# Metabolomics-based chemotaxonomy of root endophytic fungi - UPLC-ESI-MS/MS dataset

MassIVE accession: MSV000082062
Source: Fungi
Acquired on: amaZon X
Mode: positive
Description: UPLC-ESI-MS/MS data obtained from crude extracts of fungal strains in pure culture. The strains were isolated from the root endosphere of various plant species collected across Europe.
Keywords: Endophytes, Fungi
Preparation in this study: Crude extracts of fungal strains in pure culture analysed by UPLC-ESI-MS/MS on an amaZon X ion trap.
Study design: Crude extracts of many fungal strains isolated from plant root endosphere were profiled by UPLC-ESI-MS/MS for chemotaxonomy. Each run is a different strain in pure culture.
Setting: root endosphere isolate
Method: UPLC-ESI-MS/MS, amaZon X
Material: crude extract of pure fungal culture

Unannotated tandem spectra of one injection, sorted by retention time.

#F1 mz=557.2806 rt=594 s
strong (>30%): 521.4099 539.4092 555.2125 540.3869
medium (5-30%): 522.4053 503.4424 423.2863 473.3718 415.2688 501.3916 265.2650 409.3456 213.0699 405.2591 415.4908 395.3503 451.3139 429.3879 504.4479 438.2931
weak (<5%): 331.2548 452.3832 365.2781 437.3639 401.3232 293.2584 383.3619 325.1707 171.1406 215.1814 459.3706 315.2019 311.1453 363.3183 299.2500 349.2697

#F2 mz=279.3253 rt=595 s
strong (>30%): 243.1618 261.1671 173.1142 187.1216 137.1383 109.1207 223.1390 123.1306 151.0995 209.1292
medium (5-30%): 177.1128 135.0796 195.0886 191.1104 163.0820 149.0994 147.0921 165.1254 179.0758 121.1164 159.1197 133.1255 161.1412 181.0979 205.0922 145.0680 131.1087 244.2076 119.1014 219.1687 237.1240 201.1330 262.1711 167.0910 107.1124 105.0691

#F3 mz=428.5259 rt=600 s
strong (>30%): 410.2609
medium (5-30%): 411.2814 372.1802 354.2282 318.1492 206.0871 344.1562 346.1525 326.1767 382.2326 300.1328 392.2306 203.1892 360.2354 159.1339 327.1920 208.0601 298.0881 386.2202 301.1128 400.3279 343.2036 257.2423 316.1475 332.2571 147.0580 340.2480 239.0932 302.1009
weak (<5%): 328.2020 320.1900 345.1645 213.1177 312.1629 323.2488 412.2067

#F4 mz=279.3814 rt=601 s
strong (>30%): 261.1874 243.1776 137.0976 109.1080 209.1198 135.1383 147.1124 187.1144 163.1023 173.0899 223.1288 149.0862 123.0943 195.1016
medium (5-30%): 151.1078 191.1016 177.0564 259.1332 205.0842 133.0622 161.0678 165.0924 219.1333 131.0782 119.0532 181.0927 175.0904 241.1970 139.1174 145.0078 263.2872 189.1478 105.0695 237.1469 157.0905 201.0619

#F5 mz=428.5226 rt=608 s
strong (>30%): 410.2739 412.2621 411.2603 409.2305
medium (5-30%): 300.1909 344.1567 354.2185 206.0542 318.1472 367.1899 288.1913 391.2309 369.2871 392.2710 368.2520 327.2374 372.2097 349.2531 274.1726 302.1627 286.1436 314.2555 346.1171 203.1785 234.1513 342.0140 342.2247 255.1393 285.1513 267.1405 384.2001 301.1899 145.0266 326.1870 358.0412 194.2267

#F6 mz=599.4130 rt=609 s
strong (>30%): 552.2761 555.2203 582.4526 351.0840 427.0221 412.2520 513.3022 563.2439 535.6159 402.2403
medium (5-30%): 566.9283 449.0869 553.1984 179.0837 562.1667 303.2835 357.1380 309.2343 580.1074 381.7849 259.1160 332.1385 556.9316 537.1657 439.2723 493.1682 584.2168 365.2605 582.1980 406.1170 581.3066 581.1542 538.1799 582.9725 545.4607 522.6781

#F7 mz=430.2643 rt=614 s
strong (>30%): 412.3032 413.2948
medium (5-30%): 316.2367 302.1754 300.0989 356.2679 288.1680 234.1698
weak (<5%): 410.2835 411.3015 248.0497 218.1151 342.2922 317.1667 303.2465 328.1530 344.0820 286.1121 206.0625 274.1084 193.1559 419.1476 262.1104 277.1056 207.0596 232.0573 261.3258 220.1236 402.3473 151.0288 314.1983 211.1659 289.1829 384.2668 387.3643 368.1535

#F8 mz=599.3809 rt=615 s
strong (>30%): 555.2747 581.2383 549.1478 580.2274 552.0483 487.1849 572.2740 582.0244 373.8661 403.1609 579.2446 583.0631 493.1090 317.2617 582.4319 556.2175
medium (5-30%): 374.1863 589.6957 303.1698 563.3319 539.9099 515.2277 405.2622 581.4023 511.2399 577.5955 460.2491 539.2261 415.2545 576.0219 535.7561 538.2408 557.9906 537.3436 545.5530 347.0534

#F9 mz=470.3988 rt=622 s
strong (>30%): 452.2607
medium (5-30%): 453.2503 434.3018
weak (<5%): 454.2508 435.3563 450.7206 451.3484 468.1479 411.1282 408.3344 390.1133 460.9594 451.8156

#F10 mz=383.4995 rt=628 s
strong (>30%): 365.1896 347.1780
medium (5-30%): 366.1782 348.2324 199.1131 291.1628 309.1567 305.1497 329.1828 237.0760 277.1333 307.1841 337.2358 211.0845 292.0923 367.2357 319.1993
weak (<5%): 364.2903 249.0751 157.0603 213.1068 263.1304 261.1634 323.1747 306.2306 289.1053 310.1561 265.1081 324.0867 201.1022 267.1398 273.1477 287.2055 346.1990 285.1467 233.1182

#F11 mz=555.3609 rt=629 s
strong (>30%): 537.2256 511.2519 494.1982 277.1526 536.4349 493.1799
medium (5-30%): 537.5386 539.3044 296.3026 341.2899 456.2196 531.3660 538.2151 303.1073 538.4227 405.1712 518.8522 481.2071 545.7111 385.0887 229.0587 467.1917 536.2174 494.9034 297.3450 508.0218 502.7718 513.2164 469.1367 389.7094 439.1686 455.1194 523.0830 477.2414 397.1886 535.9105

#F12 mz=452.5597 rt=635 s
strong (>30%): 444.9026 257.0217 389.0551 434.2055 229.1992 283.0218 226.0592 435.2728 240.8971 407.4917 433.2376 436.2443 338.1633 373.1468 438.4281 347.2720
medium (5-30%): 421.1781 265.3040 434.4386 437.1477 363.0888 414.9305 316.0841 161.0842 432.4594 278.0845 425.8965 418.1151 366.1781 185.1154 448.5216 266.3343 386.1466 395.1043 160.0218 352.3031

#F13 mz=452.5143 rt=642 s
strong (>30%): 177.0450 433.2283 283.0912 435.3475 436.2951 391.2782 404.3656 363.2730 151.1187 421.1876 302.2543 443.0857 449.7869 338.2280 226.0741 256.9445 403.9597 353.1305 408.0869 425.8355 317.0110
medium (5-30%): 407.1509 434.9952 257.9980 283.9671 448.0196 257.1787 350.9918 423.7990 382.1472 247.2747 446.9819 428.9238 442.7142 165.0668 295.2338

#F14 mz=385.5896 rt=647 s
strong (>30%): 349.2173 367.2206 307.1769
medium (5-30%): 350.2077 331.2395 308.1965 368.1612 291.1995 305.2031 309.2289 289.1604 265.1640 293.1777 267.1512 201.1443
weak (<5%): 325.2579 321.2373 263.1306 277.2097 366.2380 283.1533 332.3224 249.2025 306.2504 339.2177 251.1614 328.1393 209.1409 337.1691 294.2507 269.1216 239.2040 311.1327 290.1900 257.1438 312.2194

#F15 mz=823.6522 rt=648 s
strong (>30%): 623.2239 821.4500 769.2546 437.2882 423.1716 407.1932 677.2891 439.1626 569.1582 751.1918 803.3575
medium (5-30%): 624.2123 779.9595 570.2022 805.3431 806.3765 695.3179 438.1844 752.2364 761.2219 759.3030 786.3603 477.1556 770.4432 803.0585 421.2094 385.3019 441.1772 785.3384 785.0837 753.1689 369.1296 804.2802 760.1818 803.8369 762.9725

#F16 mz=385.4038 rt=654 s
strong (>30%): 367.2200
medium (5-30%): 368.2117 349.2462
weak (<5%): 339.2770 350.2460 321.1742 366.2588 273.1335 365.2103 215.1539 331.1957 293.1656 257.1384 311.1386 255.0933 307.1798 251.1134 267.1612 213.1412 253.1254 332.1726 285.1567

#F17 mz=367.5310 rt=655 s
strong (>30%): 349.2099
medium (5-30%): 321.2436 293.1490 350.1770 239.0975 237.0902 331.1906 265.1547 241.0728 229.1045 307.1916 215.1067 171.1041 227.1512 253.1227 267.0644 159.1036 199.0882 213.1496 251.1067 339.2053 211.2373 209.1339 183.0950
weak (<5%): 161.1434 225.0771 322.2502 332.1964 145.0759 185.0680 275.1660 157.0549 311.0689 109.1108 255.0714 197.1407

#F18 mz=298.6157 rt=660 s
strong (>30%): 279.2006 243.1820
medium (5-30%): 261.2287 233.2022 281.0626 262.0881 161.0535 278.1682 278.7932 123.1467 209.1158 105.0530 130.1157 180.0397 280.2367 160.0844 241.1778 279.8465 253.8969 162.1781 183.0920 232.8969 137.1379 173.0205 227.0531
weak (<5%): 242.1465 162.9443 190.0841 229.0842 252.1468 284.9958 148.9836 141.1471

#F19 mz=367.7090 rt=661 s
strong (>30%): 349.1993
medium (5-30%): 351.2015 293.1805 331.1984 350.2644 241.1125 265.1293 321.2028 239.0896 307.2043 227.1484 237.1039 215.0656 285.1194 213.1027 309.1959 253.1328 211.1325 267.1748 201.1835 255.1447 243.1622 183.0916 249.1342 135.1033 225.1230 295.1719 339.2023 257.1216 251.1015 311.1002 185.0750
weak (<5%): 195.0860 187.0829 199.0104 279.2205

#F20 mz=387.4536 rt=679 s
strong (>30%): 369.2489 351.2249
medium (5-30%): 370.2477 352.2137 323.2563 333.1743 267.1105 241.1214 177.1288
weak (<5%): 243.1167 239.1438 295.1994 341.2397 211.1767 269.1491 257.0578 371.3238 259.0884 187.1369 296.2286 309.2563 203.1284 285.1317 255.1079 225.0657 149.0668 215.1086 195.1028 213.0690 229.0237 324.2394 251.1555 273.2445 253.1381 291.1262 175.0302

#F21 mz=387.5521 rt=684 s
strong (>30%): 369.2333 351.2289
medium (5-30%): 370.2118 280.1134 352.2382 368.2417 265.0713 333.2351 295.1608 239.1288 251.1139
weak (<5%): 177.0406 267.0986 323.2128 309.2291 257.0258 367.2262 229.1349 241.1086 259.2310 341.2988 278.1263 243.1484 269.1660 237.0609 279.2164 183.0712 224.0290 281.1616 203.2224 328.2284 223.0159 253.1324 173.1365 318.0965 171.1089

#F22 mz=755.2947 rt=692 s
strong (>30%): 389.1934
medium (5-30%): 753.4905 387.2189 390.1709
weak (<5%): 388.1957 280.1702 737.3502 719.1572 251.2406 501.0685 365.3054 735.0408 317.0728 391.1399 449.4576

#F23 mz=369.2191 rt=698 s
strong (>30%): 351.2390
medium (5-30%): 333.2133 352.2240 239.1097 267.1361 295.1873 241.1493 323.2529 215.1141 255.1700 277.1573 145.1194 251.1673 225.1126 281.1703 334.2026 159.0818 253.0435 197.0464 243.1018 213.1105 257.1160 229.1614 201.1661 268.1544 183.1489 349.1505 324.3245 187.0704 171.0869 258.1508
weak (<5%): 269.1018 211.1499 309.1297 227.1649 223.1240

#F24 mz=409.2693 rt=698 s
strong (>30%): 267.1910 268.0554 321.1397 326.1616 352.1492 335.1523 265.1472
medium (5-30%): 298.0214 355.2765 199.1068 365.1163 211.0865 378.1171 307.2131 269.1390 251.0453 193.1156 391.0842 284.0975 391.2717 352.3305 289.1775 338.1904 279.2240 205.0624 323.1965 221.1289 340.1747 218.0217 183.0963 353.1165 328.3111 298.1639 178.0664 390.2851 397.2406

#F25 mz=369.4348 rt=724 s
strong (>30%): 351.2137 295.1847 217.1694 309.1953 267.1355 239.1108 333.2124 269.1038
medium (5-30%): 215.1493 241.0994 213.1100 352.2570 253.1075 257.0807 283.1696 268.1819 225.1167 161.0805 147.0518 199.0405 197.0655 243.1694 296.1748 227.1720 281.1404 189.1012 201.1501 323.2326 119.0854 123.1311 324.2573 133.0635 159.0770 202.0973 263.1309 205.1613

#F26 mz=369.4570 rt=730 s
strong (>30%): 351.2343 295.1714 217.1641 333.2394 241.1155 267.1442
medium (5-30%): 352.2308 213.1143 269.1553 309.1769 239.1152 281.2077 257.1064 201.1047 253.1212 159.1563 243.1284 334.1957 215.1113 199.1321 225.0950 323.2506 227.1394 147.1197 283.1542 296.1600 185.1288 255.1725 242.1099 268.1323 161.1212 256.1829 175.1293 270.1420 229.2071 263.1797

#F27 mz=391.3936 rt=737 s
strong (>30%): 371.2348 267.0807 375.3614 273.0219 132.0410 252.1878 173.9281 303.0529 172.2053 175.0014 223.0842 245.0951 145.1013 333.1962 166.9345 198.1469 264.0447 295.0839 334.2625 364.2510 135.1411 306.0248 121.0475 372.7093 330.1782 235.0219 249.1156
medium (5-30%): 351.1156 132.8967 365.2565 174.1414 205.9588 251.9904 167.0849 149.0843 192.8970

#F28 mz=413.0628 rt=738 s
strong (>30%): 369.2449 206.0876 394.2823 325.2611 323.2287 300.1475 384.3160 351.2396
medium (5-30%): 213.1206 395.2950 328.2062 157.0950 145.1179 211.1104 199.1001 326.3045 197.1089 286.1836 302.1312 185.1341 297.1558 267.1967 324.2826 173.1297 159.0858 239.1712 188.1234 207.0341 121.1269 356.2489 194.0706 215.1220 227.0957 171.0729 274.1069 243.0988

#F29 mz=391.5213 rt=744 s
strong (>30%): 195.1649 268.1609 373.1684 365.1211 177.0149 321.0687 172.1664 249.0453 375.2261 267.1006 335.1365
medium (5-30%): 372.2487 158.1223 131.1155 278.1868 281.0514 362.7417 331.1078 265.0872 203.1808 356.1790 281.3414 236.9279 197.9594 187.1077 373.3810 364.1155 353.0536 254.1466 198.9902 310.0843 289.1469 149.0642 377.1470 363.1685 200.9593

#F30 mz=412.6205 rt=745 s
strong (>30%): 393.2654 394.2766 206.0775 323.2427
medium (5-30%): 325.2632 213.1401 300.1228 145.0537 384.2560 395.2899 392.3576 159.1163 351.1718 185.0923 375.2318 269.1818 199.1100 267.1884 309.2382 383.2796 328.1765 283.1796 207.1604 314.1558 365.3155 197.1808 274.1796 194.0886 211.0405 231.1637 157.0903 147.0576 161.0809 173.1686 239.0731 133.0273
